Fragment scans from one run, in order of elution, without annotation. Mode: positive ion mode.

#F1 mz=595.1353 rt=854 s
280.9954, int 1000; 297.0908, int 792; 577.5940, int 416; 355.0942, int 367; 535.0962, int 331; 576.9095, int 271; 578.6380, int 232; 298.9756, int 227; 537.3336, int 180; 371.1432, int 165; 357.1319, int 128; 509.9734, int 128; 510.8463, int 114; 559.3498, int 92; 339.0729, int 91; 586.3727, int 85; 574.9319, int 78; 460.0427, int 76

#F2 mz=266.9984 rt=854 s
266.9998, int 1000; 145.1042, int 87; 122.0600, int 34; 129.0731, int 33; 169.0860, int 30; 250.9680, int 19; 209.0805, int 18; 249.9887, int 14; 250.9855, int 13; 235.7281, int 12; 132.8493, int 11; 120.8898, int 11; 95.0154, int 11; 95.9731, int 10; 149.0328, int 9

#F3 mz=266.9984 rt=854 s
249.1003, int 1000; 169.2126, int 311; 176.2152, int 278; 209.1305, int 246; 129.1217, int 226; 211.1169, int 203; 177.0614, int 190; 231.1996, int 174; 203.1620, int 166; 239.2308, int 161; 207.0285, int 160; 123.1378, int 157; 178.9931, int 125; 221.1170, int 111; 111.0369, int 110; 137.0513, int 98; 145.0851, int 96; 109.1044, int 90

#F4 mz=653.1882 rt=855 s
636.3387, int 1000; 635.1256, int 900; 637.0287, int 531; 568.1562, int 523; 593.0703, int 276; 595.2142, int 234; 322.9747, int 223; 567.3854, int 206; 568.8970, int 202; 549.0955, int 193; 421.2597, int 192; 616.9496, int 190; 483.2465, int 154; 643.8173, int 149; 591.4683, int 140; 638.6235, int 130; 517.3464, int 127; 335.6622, int 126

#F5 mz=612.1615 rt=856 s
355.0695, int 1000; 223.0635, int 729; 281.0509, int 694; 299.0612, int 493; 225.0424, int 189; 297.0818, int 102; 285.0098, int 88; 207.0320, int 65; 267.0001, int 52; 371.0997, int 21

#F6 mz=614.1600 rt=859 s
357.0665, int 1000; 223.0637, int 886; 281.0511, int 697; 355.0692, int 679; 283.0487, int 486; 356.0709, int 358; 225.0583, int 329; 301.0593, int 313; 299.0622, int 291; 224.0640, int 273; 282.0520, int 231; 300.0588, int 114; 276.2659, int 94; 213.1615, int 83; 294.1637, int 74; 566.2808, int 72; 399.2943, int 70; 318.1024, int 69

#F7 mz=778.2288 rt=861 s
743.0639, int 1000; 505.1554, int 427; 447.0359, int 234; 431.1570, int 215; 742.0966, int 189; 371.1226, int 188; 281.0155, int 170; 503.0499, int 169; 429.0667, int 166; 373.1660, int 163; 445.1722, int 139; 355.1164, int 129; 693.0979, int 127; 372.0721, int 125; 357.0728, int 108; 504.1021, int 102; 521.0917, int 97; 760.6276, int 95

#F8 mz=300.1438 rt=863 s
282.1286, int 1000; 283.0787, int 603; 258.1180, int 333; 240.1938, int 223; 205.1439, int 121; 259.0995, int 102; 198.0819, int 102; 207.1476, int 102; 99.0956, int 99; 268.1238, int 97; 177.0843, int 75; 284.0780, int 74; 213.1124, int 72; 80.9545, int 71; 161.9938, int 70; 241.2964, int 67; 108.9907, int 65; 272.1467, int 64

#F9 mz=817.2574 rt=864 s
799.7136, int 1000; 798.8619, int 674; 732.0719, int 474; 800.6353, int 443; 757.7031, int 290; 808.5394, int 194; 756.9170, int 126; 795.7469, int 114; 503.3169, int 110; 758.9604, int 109; 460.3387, int 108; 459.2596, int 102; 729.5623, int 101; 504.3542, int 101; 357.3654, int 97; 665.4840, int 95; 780.8344, int 95; 712.8683, int 94

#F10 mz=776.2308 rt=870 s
740.9641, int 1000; 502.9827, int 744; 445.0066, int 401; 370.9974, int 335; 429.0073, int 303; 280.9227, int 260; 355.0218, int 253; 739.7095, int 160; 519.0095, int 133; 297.0070, int 106; 690.9992, int 106; 725.1536, int 87; 388.8819, int 74; 298.9193, int 72; 758.5048, int 70; 223.0946, int 49; 340.9585, int 45; 757.3895, int 45

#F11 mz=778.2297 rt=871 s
743.1047, int 1000; 505.0172, int 516; 742.2675, int 235; 431.0288, int 230; 445.0260, int 216; 373.0517, int 205; 371.0016, int 184; 503.0706, int 161; 447.0599, int 151; 280.9650, int 144; 504.0781, int 131; 357.0006, int 125; 354.9741, int 123; 446.0943, int 110; 741.2266, int 106; 429.0046, int 99; 693.1071, int 94; 759.6107, int 94

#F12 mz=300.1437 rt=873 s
283.1074, int 1000; 282.1561, int 500; 240.0583, int 385; 293.0144, int 133; 221.1960, int 124; 222.2020, int 117; 170.0172, int 102; 237.0149, int 98; 255.0182, int 98; 113.1478, int 97; 245.0191, int 96; 265.2171, int 95; 214.8031, int 92; 212.0326, int 90; 254.1639, int 89; 152.8748, int 85; 259.8848, int 82; 255.7831, int 81

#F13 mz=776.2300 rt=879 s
741.0840, int 1000; 503.0427, int 726; 429.0681, int 426; 445.0294, int 406; 371.0303, int 391; 740.2717, int 378; 354.9818, int 374; 280.9653, int 314; 519.1327, int 190; 691.0375, int 146; 297.0427, int 125; 389.1095, int 98; 502.4068, int 90; 759.5380, int 82; 758.5121, int 79; 340.9762, int 65; 299.0575, int 65; 223.0858, int 59

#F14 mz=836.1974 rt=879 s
355.0700, int 1000; 221.0830, int 560; 475.0045, int 521; 281.0508, int 503; 360.1490, int 478; 520.9651, int 439; 371.7934, int 433; 282.7810, int 422; 110.9315, int 407; 112.9654, int 403; 527.5930, int 380; 159.0356, int 354

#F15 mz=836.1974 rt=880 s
800.9993, int 1000; 562.9473, int 636; 578.9770, int 368; 818.5679, int 365; 354.9446, int 281; 751.1504, int 196; 653.1067, int 174; 799.9406, int 154; 415.0226, int 143; 784.8667, int 143; 431.0416, int 129; 371.0667, int 127; 817.7240, int 97; 819.4676, int 83; 805.9702, int 73; 714.7773, int 72; 777.6694, int 72; 790.7824, int 70

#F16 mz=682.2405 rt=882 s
370.9946, int 1000; 355.0452, int 749; 647.2464, int 650; 277.1029, int 598; 576.9044, int 353; 295.1286, int 338; 597.0834, int 336; 646.5657, int 296; 626.2062, int 287; 445.0084, int 266; 663.7535, int 246; 622.2762, int 239; 673.4698, int 226; 664.5596, int 213; 443.1660, int 175; 665.4012, int 155; 206.9680, int 146; 624.0620, int 128

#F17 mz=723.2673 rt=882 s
133.0859, int 1000; 291.2296, int 991; 184.9623, int 507; 587.5385, int 469; 135.1373, int 464; 158.8594, int 444; 372.1478, int 432; 364.6917, int 422; 269.0952, int 414; 502.6911, int 356

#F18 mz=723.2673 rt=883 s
705.4634, int 1000; 706.3817, int 735; 704.7134, int 237; 638.0883, int 237; 649.2813, int 162; 688.6044, int 132; 639.0479, int 124; 678.9644, int 119; 662.8510, int 113; 593.3325, int 95; 577.3705, int 95; 586.9229, int 88; 692.5860, int 81; 605.4282, int 81; 623.1145, int 77; 291.1912, int 74; 663.5280, int 74; 417.1454, int 72

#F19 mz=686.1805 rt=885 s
355.0692, int 1000; 281.0508, int 276; 223.0634, int 231; 285.0090, int 219; 299.0612, int 168; 266.9987, int 130; 341.0169, int 129; 225.0426, int 92; 429.0885, int 88; 359.0283, int 68; 207.0320, int 44; 371.0997, int 36; 668.4372, int 32; 149.0454, int 30; 297.0815, int 23

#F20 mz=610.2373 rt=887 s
355.0694, int 1000; 149.0448, int 189; 281.0509, int 174; 221.0834, int 170; 285.0092, int 168; 400.9796, int 120; 223.0632, int 109; 266.9989, int 95; 299.0610, int 85; 415.0363, int 80; 371.1011, int 70; 130.0589, int 67; 236.0103, int 66; 311.2957, int 65; 425.4807, int 57; 574.6937, int 57; 532.4841, int 56; 393.7601, int 56

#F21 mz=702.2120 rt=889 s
355.0692, int 1000; 341.0171, int 470; 359.0277, int 310; 223.0636, int 252; 281.0509, int 248; 285.0093, int 224; 429.0882, int 170; 299.0613, int 158; 266.9983, int 126; 225.0427, int 100; 149.0446, int 100; 133.0859, int 63; 297.0823, int 57; 221.0835, int 55; 227.2006, int 47; 147.0654, int 46; 237.0793, int 38; 207.0333, int 34

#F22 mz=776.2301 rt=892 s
503.0801, int 1000; 741.1712, int 959; 370.9863, int 580; 445.0403, int 458; 429.0784, int 401; 740.5333, int 306; 691.2595, int 267; 518.9703, int 260; 355.0266, int 260; 281.0036, int 200; 739.6444, int 169; 296.9463, int 151; 758.7162, int 103; 725.0404, int 97; 340.9521, int 95; 223.0608, int 71; 691.9516, int 67; 502.0378, int 62

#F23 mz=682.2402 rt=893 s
225.0424, int 1000; 277.1103, int 697; 207.0306, int 396; 355.0703, int 331; 514.2394, int 277; 436.0168, int 187; 133.0858, int 182; 657.7263, int 182; 171.8025, int 155; 287.6978, int 152; 435.8667, int 152; 357.1458, int 146; 677.8456, int 142; 439.9369, int 140; 461.1407, int 138; 466.9390, int 127; 345.8759, int 124; 391.3648, int 122

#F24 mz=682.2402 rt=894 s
647.1717, int 1000; 371.0512, int 554; 626.1478, int 495; 277.0202, int 409; 355.0125, int 405; 646.5450, int 306; 445.0541, int 305; 295.0612, int 194; 577.0825, int 140; 665.3737, int 114; 673.6008, int 106; 597.0542, int 102; 206.9908, int 85; 664.4255, int 73; 624.3434, int 69; 570.2685, int 55; 663.5551, int 51; 443.1783, int 47

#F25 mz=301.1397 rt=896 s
240.1705, int 1000; 283.0934, int 164; 240.9813, int 99; 259.1265, int 76; 255.1772, int 63; 245.0994, int 48; 272.8871, int 47; 137.0143, int 38; 254.1278, int 32; 217.0041, int 28; 180.1933, int 27; 171.1335, int 27; 115.0500, int 26; 161.0023, int 26; 95.0410, int 26; 165.0423, int 23; 214.7999, int 21; 189.2384, int 21

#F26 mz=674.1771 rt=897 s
223.0637, int 1000; 281.0504, int 893; 355.0682, int 819; 341.0181, int 432; 149.0448, int 428; 359.0269, int 417; 299.0615, int 385; 285.0083, int 376; 225.0440, int 295; 475.0011, int 289; 133.0854, int 182; 417.0801, int 158; 175.8573, int 150; 287.2246, int 140; 238.2546, int 138; 229.9781, int 138; 196.0885, int 137; 130.0099, int 133

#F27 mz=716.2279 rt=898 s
355.0693, int 1000; 237.0791, int 646; 341.0170, int 449; 359.0280, int 316; 281.0507, int 252; 285.0093, int 221; 429.0874, int 158; 299.0612, int 153; 223.0635, int 129; 266.9984, int 123; 149.0448, int 116; 225.0428, int 79; 371.1001, int 60; 221.0842, int 50; 147.0652, int 45; 207.0318, int 34; 311.0963, int 32; 163.0608, int 22

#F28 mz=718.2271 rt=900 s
357.0672, int 1000; 237.0791, int 999; 355.0693, int 978; 343.0144, int 522; 356.0705, int 454; 341.0171, int 390; 361.0259, int 331; 239.0751, int 314; 281.0506, int 298; 285.0095, int 280; 359.0284, int 271; 238.0798, int 238; 431.0858, int 224; 342.0174, int 221; 223.0634, int 218; 149.0446, int 196; 283.0481, int 195; 299.0604, int 173

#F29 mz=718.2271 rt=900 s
431.0538, int 1000; 669.1085, int 919; 683.1351, int 596; 429.0547, int 421; 430.0883, int 393; 447.0995, int 366; 668.1980, int 254; 373.0736, int 181; 445.0862, int 178; 357.0906, int 157; 371.0598, int 155; 446.1232, int 152; 355.0427, int 143; 653.1042, int 114; 372.0969, int 95; 356.0581, int 93; 521.0953, int 76; 297.1887, int 55

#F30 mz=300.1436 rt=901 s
283.2383, int 1000; 282.1554, int 766; 240.0674, int 301; 255.3046, int 233; 152.1306, int 223; 286.7303, int 213; 167.9948, int 200; 167.0332, int 150; 245.0048, int 130; 136.0285, int 112; 188.0872, int 111; 214.7710, int 80; 256.9475, int 72; 110.1104, int 68; 144.0025, int 65; 95.0756, int 63; 166.1951, int 63; 238.1971, int 58

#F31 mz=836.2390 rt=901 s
355.0688, int 1000; 341.0164, int 570; 281.0514, int 553; 762.9201, int 518; 122.1264, int 457; 717.7057, int 443; 111.8890, int 439; 511.0649, int 422; 304.1145, int 407; 202.8101, int 394; 108.0988, int 374

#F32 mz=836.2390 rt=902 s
355.0165, int 1000; 503.1569, int 410; 429.0206, int 380; 576.9730, int 244; 280.9967, int 237; 799.0429, int 195; 445.1252, int 138; 341.0905, int 138; 371.0414, int 132; 801.0811, int 63; 818.7028, int 61; 267.0048, int 57; 297.1959, int 40; 299.0598, int 37; 223.0920, int 34; 502.5226, int 29; 800.2641, int 28; 519.1907, int 28

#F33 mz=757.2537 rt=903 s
738.8495, int 1000; 699.0114, int 568; 744.4472, int 527; 693.9052, int 526; 627.4771, int 500; 722.6411, int 425; 671.5804, int 382; 683.5059, int 366; 695.9622, int 340; 653.6461, int 313; 734.4069, int 310; 614.9009, int 279; 672.6978, int 277; 721.2630, int 266; 451.1760, int 254; 276.9637, int 244; 310.3221, int 238; 565.4294, int 235

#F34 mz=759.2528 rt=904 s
699.1992, int 1000; 184.1934, int 468; 741.8491, int 408; 673.9488, int 399; 701.1586, int 381; 430.1085, int 379; 504.0052, int 354; 723.3835, int 342; 502.7391, int 337; 553.2804, int 288; 696.4339, int 288; 661.2750, int 222; 404.4328, int 218; 695.1585, int 217; 425.1583, int 208; 282.1602, int 207; 571.4280, int 182; 614.4481, int 175

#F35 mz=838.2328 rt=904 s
356.9866, int 1000; 354.9772, int 966; 505.0394, int 545; 355.9897, int 449; 801.0262, int 371; 431.0704, int 337; 429.0696, int 310; 281.0139, int 285; 502.9706, int 267; 430.0777, int 262; 579.0610, int 253; 800.2230, int 244; 447.1400, int 192; 373.0645, int 179; 370.9642, int 165; 503.9901, int 152; 445.1983, int 146; 576.7877, int 141

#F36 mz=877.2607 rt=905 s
859.2383, int 1000; 859.8511, int 817; 792.3393, int 373; 860.6241, int 279; 840.8975, int 240; 816.6140, int 225; 631.6633, int 219; 741.2543, int 208; 756.1530, int 197; 846.3018, int 179; 773.6589, int 171; 564.9870, int 159; 469.2861, int 155; 555.6030, int 151; 814.3627, int 145; 689.6431, int 145; 818.1959, int 137; 841.6299, int 136

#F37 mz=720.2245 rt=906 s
670.9593, int 1000; 685.1163, int 503; 431.1191, int 497; 433.0345, int 407; 432.0482, int 270; 430.0787, int 177; 447.1403, int 175; 448.0800, int 159; 449.1093, int 158; 654.8775, int 155; 357.0742, int 110; 669.5424, int 98; 373.0552, int 77; 356.0781, int 67; 375.0003, int 59; 359.1694, int 59; 429.1539, int 58; 523.0986, int 57

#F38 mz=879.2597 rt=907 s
861.6116, int 1000; 860.9183, int 535; 862.6233, int 444; 818.6153, int 275; 580.2663, int 242; 309.3741, int 229; 679.6586, int 204; 670.7725, int 177; 794.2424, int 175; 419.4219, int 157; 833.4903, int 154; 821.0696, int 146; 739.4759, int 141; 830.0006, int 136; 763.5482, int 131; 780.9648, int 124; 823.4782, int 122; 803.6683, int 122

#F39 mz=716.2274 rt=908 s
355.0696, int 1000; 237.0792, int 589; 341.0175, int 421; 281.0508, int 243; 359.0287, int 236; 285.0099, int 197; 266.9988, int 137; 223.0636, int 136; 299.0613, int 134; 429.0877, int 131; 149.0444, int 79; 225.0427, int 64; 371.1004, int 49; 147.0654, int 39; 221.0851, int 37; 311.0965, int 27; 207.0313, int 24; 415.0372, int 23

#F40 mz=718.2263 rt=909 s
669.0685, int 1000; 431.0253, int 921; 683.0464, int 650; 447.0277, int 525; 668.2957, int 365; 430.0844, int 314; 429.0663, int 306; 373.1718, int 197; 357.1001, int 172; 371.0693, int 151; 355.0056, int 145; 653.0948, int 141; 445.0501, int 131; 372.0895, int 129; 445.9959, int 122; 356.2244, int 113; 521.0445, int 78; 297.0476, int 75

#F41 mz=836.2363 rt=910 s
354.9764, int 1000; 503.1035, int 393; 429.0239, int 381; 577.0076, int 246; 280.9731, int 211; 798.7537, int 183; 370.9772, int 171; 444.9567, int 130; 800.9656, int 130; 818.4081, int 109; 341.0372, int 91; 750.9960, int 82; 502.3978, int 69; 266.9338, int 68; 519.1778, int 49; 819.6580, int 45; 776.8732, int 37; 297.0922, int 34

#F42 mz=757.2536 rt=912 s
671.9882, int 1000; 739.4384, int 782; 738.4609, int 476; 697.3973, int 370; 672.8603, int 287; 721.2875, int 271; 740.3575, int 243; 652.7349, int 228; 513.1212, int 203; 699.4094, int 191; 677.5348, int 176; 669.4575, int 168; 713.6757, int 168; 622.2843, int 156; 620.6568, int 154; 584.3109, int 147; 469.2933, int 141; 611.2718, int 126

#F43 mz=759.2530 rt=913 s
741.6638, int 1000; 184.0483, int 466; 699.5612, int 459; 701.4232, int 439; 674.3779, int 361; 504.2089, int 331; 497.2271, int 321; 696.7822, int 295; 482.5429, int 277; 740.6687, int 248; 502.8885, int 220; 281.0819, int 192; 671.5224, int 182; 430.1181, int 163; 712.8994, int 153; 737.8828, int 146; 185.2041, int 141; 622.9283, int 131

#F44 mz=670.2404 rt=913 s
355.0691, int 1000; 283.2636, int 349; 357.1465, int 267; 341.0172, int 220; 281.0510, int 184; 624.4229, int 168; 555.3907, int 160; 285.0117, int 141; 266.9978, int 126; 214.7544, int 122; 460.9450, int 120; 141.8540, int 119; 470.3637, int 104; 283.8347, int 101; 275.1901, int 100; 359.0310, int 98; 485.2255, int 96; 355.7639, int 91

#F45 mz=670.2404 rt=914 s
592.9875, int 1000; 354.9482, int 726; 371.0602, int 215; 445.0026, int 102; 591.8109, int 72; 577.0179, int 64; 585.1140, int 54; 652.4577, int 49; 653.3353, int 44; 555.3179, int 41; 609.3991, int 27; 610.4786, int 27; 612.1132, int 22; 222.9857, int 21

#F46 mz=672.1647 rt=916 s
355.0692, int 1000; 281.0508, int 735; 223.0634, int 603; 299.0612, int 457; 341.0179, int 229; 225.0425, int 212; 285.0095, int 192; 359.0275, int 141; 415.0371, int 130; 266.9981, int 123; 460.9506, int 107; 149.0445, int 98; 326.9655, int 95; 344.9762, int 79; 221.0845, int 63; 207.0311, int 59; 297.0821, int 46; 474.9980, int 37

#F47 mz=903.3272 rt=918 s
818.0758, int 1000; 343.0215, int 961; 567.1634, int 864; 418.0814, int 692; 341.9223, int 661; 492.0827, int 633; 568.0724, int 596; 420.0069, int 565; 419.0726, int 563; 493.0255, int 544; 843.5623, int 544; 884.7568, int 514; 885.6442, int 464; 494.1708, int 436; 344.0310, int 421; 873.3988, int 382; 590.6414, int 283; 416.9953, int 273

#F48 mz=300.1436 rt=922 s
283.1772, int 1000; 282.1234, int 515; 240.0150, int 264; 253.2341, int 166; 141.9801, int 126; 216.0685, int 120; 241.9594, int 119; 265.1893, int 97; 122.9735, int 93; 226.9824, int 93; 200.0220, int 84; 132.8946, int 78; 213.2143, int 67; 254.2661, int 59; 237.1578, int 57; 245.0277, int 55; 181.0639, int 53; 230.0965, int 42

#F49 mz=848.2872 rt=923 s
741.0912, int 1000; 503.0854, int 824; 429.0701, int 509; 281.0838, int 335; 763.0329, int 249; 445.2080, int 206; 739.8459, int 205; 831.5571, int 160; 297.1418, int 154; 788.4156, int 135; 829.9877, int 134; 355.0719, int 111; 341.0500, int 106; 763.9755, int 94; 705.2292, int 91; 797.1104, int 85; 711.1638, int 83; 518.9797, int 74

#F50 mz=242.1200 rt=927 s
224.1905, int 1000; 182.0290, int 480; 225.1434, int 393; 168.8709, int 239; 199.9855, int 133; 198.9421, int 93; 200.9960, int 85; 81.0483, int 82; 210.1743, int 71; 206.1245, int 67; 170.0812, int 65; 142.0234, int 61; 121.8350, int 54; 125.0412, int 49; 127.9918, int 46; 183.9167, int 44; 155.9828, int 44; 183.1666, int 40

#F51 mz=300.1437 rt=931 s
283.1743, int 1000; 282.0847, int 593; 268.2493, int 171; 259.0977, int 142; 156.8774, int 120; 236.1929, int 99; 272.2498, int 89; 97.0683, int 86; 200.1112, int 78; 114.0911, int 74; 184.2293, int 74; 152.0567, int 55; 256.1851, int 55; 168.1113, int 53; 242.2432, int 53; 179.8420, int 40; 182.0177, int 40; 88.1078, int 39

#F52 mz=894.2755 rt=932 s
808.8635, int 1000; 809.5944, int 679; 875.5847, int 518; 445.0231, int 487; 876.6650, int 480; 762.2812, int 278; 834.6470, int 250; 858.1219, int 235; 731.8927, int 210; 831.2143, int 199; 670.6565, int 185; 736.4990, int 180; 849.8557, int 170; 355.1743, int 164; 665.5610, int 163; 761.4677, int 156; 517.3551, int 153; 864.3670, int 140

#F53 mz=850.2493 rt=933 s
355.0693, int 1000; 341.0172, int 354; 281.0514, int 316; 285.0095, int 270; 359.0266, int 214; 223.0635, int 175; 299.0614, int 148; 266.9989, int 131; 149.0449, int 120; 429.0863, int 108; 225.0419, int 88; 371.0989, int 60; 383.7596, int 34; 686.5718, int 34; 750.6510, int 32; 453.8000, int 31; 189.8432, int 30; 225.2248, int 30

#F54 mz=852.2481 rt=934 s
817.1012, int 1000; 355.0273, int 446; 356.9858, int 345; 816.3967, int 300; 355.9790, int 222; 370.9700, int 203; 446.9551, int 173; 505.0928, int 135; 446.0338, int 130; 579.0439, int 126; 430.9602, int 125; 373.1185, int 121; 429.0051, int 119; 371.9662, int 92; 280.9464, int 90; 444.9313, int 88; 504.0923, int 86; 502.9582, int 84

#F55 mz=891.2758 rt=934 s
806.0977, int 1000; 873.7283, int 539; 446.8687, int 367; 827.9535, int 333; 872.6320, int 323; 754.9821, int 293; 543.0125, int 290; 307.0115, int 250; 777.3068, int 246; 616.4380, int 243; 707.5632, int 232; 719.2683, int 228; 391.1359, int 226; 670.6222, int 219; 831.7012, int 189; 341.0042, int 142; 804.9704, int 139; 827.0513, int 128

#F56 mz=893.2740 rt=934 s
808.2333, int 1000; 448.9424, int 505; 631.2298, int 451; 540.9854, int 444; 875.8182, int 301; 414.2484, int 280; 375.2802, int 260; 863.3325, int 240; 563.9589, int 229; 473.1854, int 227; 557.0688, int 214; 749.9268, int 188; 445.8654, int 182; 490.3231, int 180; 702.5487, int 169; 669.5483, int 166; 864.8707, int 164; 833.1949, int 157

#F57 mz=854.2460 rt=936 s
818.9658, int 1000; 357.0641, int 269; 355.0614, int 171; 356.0471, int 123; 447.1407, int 97; 358.0317, int 96; 431.0786, int 84; 505.1420, int 82; 373.1902, int 80; 507.2061, int 56; 506.1370, int 50; 359.1027, int 50; 504.2310, int 49; 581.1573, int 49; 372.1179, int 48; 281.0941, int 48; 371.1511, int 46; 446.2101, int 45

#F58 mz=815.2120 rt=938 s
354.9810, int 1000; 503.1156, int 482; 797.1550, int 451; 797.8403, int 426; 747.9235, int 195; 281.0056, int 180; 643.2548, int 177; 729.8916, int 175; 779.8672, int 169; 263.2451, int 150; 266.9915, int 131; 799.6711, int 109; 730.9609, int 88; 367.0815, int 80; 417.0773, int 80; 769.6158, int 76; 755.5033, int 73; 507.4357, int 72

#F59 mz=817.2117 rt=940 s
782.0034, int 1000; 799.7752, int 639; 431.1548, int 263; 355.1987, int 213; 357.0370, int 212; 733.1850, int 208; 356.1281, int 167; 800.6396, int 164; 592.1876, int 102; 372.2233, int 99; 283.9217, int 86; 281.1189, int 77; 385.3574, int 69; 756.7708, int 68; 783.0501, int 56; 269.0563, int 45; 547.6074, int 44; 359.1359, int 43

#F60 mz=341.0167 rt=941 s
325.0151, int 1000; 326.0204, int 278; 326.9568, int 44; 281.2405, int 28; 323.2819, int 20

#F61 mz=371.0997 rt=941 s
285.0095, int 1000; 355.0696, int 907; 266.9988, int 600; 281.0507, int 101; 149.0447, int 68; 299.0602, int 54; 268.9779, int 39; 339.0372, int 33; 91.0574, int 20

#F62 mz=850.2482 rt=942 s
355.0694, int 1000; 281.0513, int 326; 341.0169, int 288; 285.0086, int 278; 359.0297, int 186; 266.9992, int 177; 223.0643, int 171; 299.0611, int 137; 149.0440, int 92; 221.0811, int 76; 617.7426, int 59; 296.2145, int 54; 105.1423, int 51; 432.7625, int 51; 628.7687, int 50; 803.0170, int 47; 295.2109, int 46; 393.9487, int 46

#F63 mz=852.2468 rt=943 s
816.9272, int 1000; 356.9997, int 344; 355.0074, int 326; 356.0162, int 167; 579.0394, int 123; 505.0621, int 111; 281.0410, int 109; 370.9799, int 101; 503.0743, int 100; 445.0997, int 99; 431.1115, int 96; 447.0768, int 96; 446.0070, int 72; 430.0984, int 68; 342.9116, int 67; 429.0744, int 65; 815.4957, int 64; 373.0834, int 57

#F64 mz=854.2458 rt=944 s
819.2043, int 1000; 818.3687, int 421; 357.0429, int 348; 355.0275, int 211; 356.0251, int 155; 359.1058, int 134; 358.1250, int 131; 447.1647, int 128; 505.0516, int 100; 448.0818, int 90; 343.0733, int 85; 373.1285, int 65; 507.0842, int 62; 579.3574, int 56; 431.0946, int 55; 372.1530, int 54; 430.1798, int 49; 375.0862, int 49

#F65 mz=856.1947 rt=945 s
821.0966, int 1000; 357.1326, int 438; 358.9756, int 237; 356.0481, int 215; 358.0684, int 201; 448.1272, int 145; 432.0315, int 136; 447.0786, int 119; 342.9095, int 109; 432.9891, int 104

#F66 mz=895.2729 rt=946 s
810.5915, int 1000; 450.9366, int 810; 864.5391, int 765; 374.9550, int 597; 771.6022, int 507; 561.3581, int 480; 763.5366, int 470; 361.1910, int 447; 578.9620, int 405; 445.7903, int 378; 428.7703, int 359; 543.2198, int 310; 877.3186, int 303; 879.2484, int 300; 822.5331, int 290; 722.5512, int 279; 358.7924, int 255; 759.8636, int 201

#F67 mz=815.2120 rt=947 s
797.6355, int 1000; 796.8353, int 555; 355.0623, int 468; 730.1207, int 354; 769.8498, int 309; 593.4367, int 265; 753.5878, int 222; 621.2916, int 196; 409.1188, int 195; 679.2566, int 186; 640.4604, int 185; 754.4534, int 183; 627.4627, int 182; 571.3125, int 179; 694.3268, int 176; 731.1256, int 174; 773.1786, int 167; 522.9378, int 163

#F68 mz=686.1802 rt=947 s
355.0694, int 1000; 223.0635, int 546; 281.0508, int 516; 299.0612, int 323; 285.0093, int 216; 225.0426, int 187; 341.0173, int 175; 429.0880, int 157; 266.9986, int 132; 359.0281, int 109; 207.0320, int 78; 297.0820, int 45; 149.0446, int 44; 371.1003, int 43; 221.0844, int 23

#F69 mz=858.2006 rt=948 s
823.1058, int 1000; 821.9289, int 783; 839.7631, int 591

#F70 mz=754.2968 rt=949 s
593.0398, int 1000; 355.0071, int 729; 592.1748, int 148; 371.0104, int 119; 576.9897, int 64

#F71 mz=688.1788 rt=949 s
357.0671, int 1000; 355.0693, int 884; 223.0634, int 738; 356.0697, int 506; 281.0507, int 484; 283.0479, int 345; 299.0607, int 342; 225.0573, int 262; 431.0860, int 214; 282.0513, int 200; 301.0582, int 199; 224.0639, int 167; 285.0091, int 157; 343.0155, int 141; 300.0621, int 128; 266.9980, int 110; 341.0162, int 109; 287.0060, int 104

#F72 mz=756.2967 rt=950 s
595.0340, int 1000; 594.3749, int 412; 356.9839, int 385; 355.0605, int 316; 355.9452, int 219; 593.4304, int 95; 579.1255, int 87; 373.0591, int 80; 371.0952, int 43; 371.9932, int 26; 592.5127, int 22

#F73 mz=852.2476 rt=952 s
816.9968, int 1000; 355.0065, int 424; 357.0032, int 405; 356.0238, int 165; 815.8549, int 163; 446.9913, int 126; 371.1016, int 98; 429.0679, int 98; 299.0137, int 82; 504.9061, int 73; 280.9747, int 63; 431.0455, int 61; 502.9766, int 59; 445.1028, int 59; 372.0542, int 56; 578.9175, int 53; 342.9855, int 52; 430.1971, int 52

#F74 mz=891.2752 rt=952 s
806.2209, int 1000; 688.1077, int 691; 873.5396, int 682; 441.2238, int 673; 755.0332, int 590; 810.4909, int 541; 535.4727, int 520; 830.9078, int 517; 670.5319, int 433; 799.7471, int 421; 609.6130, int 373; 736.0878, int 338; 206.9877, int 309; 415.1049, int 297; 467.1112, int 296; 531.6557, int 283; 661.5063, int 283; 732.3394, int 243

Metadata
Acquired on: LTQ Velos ETD
Run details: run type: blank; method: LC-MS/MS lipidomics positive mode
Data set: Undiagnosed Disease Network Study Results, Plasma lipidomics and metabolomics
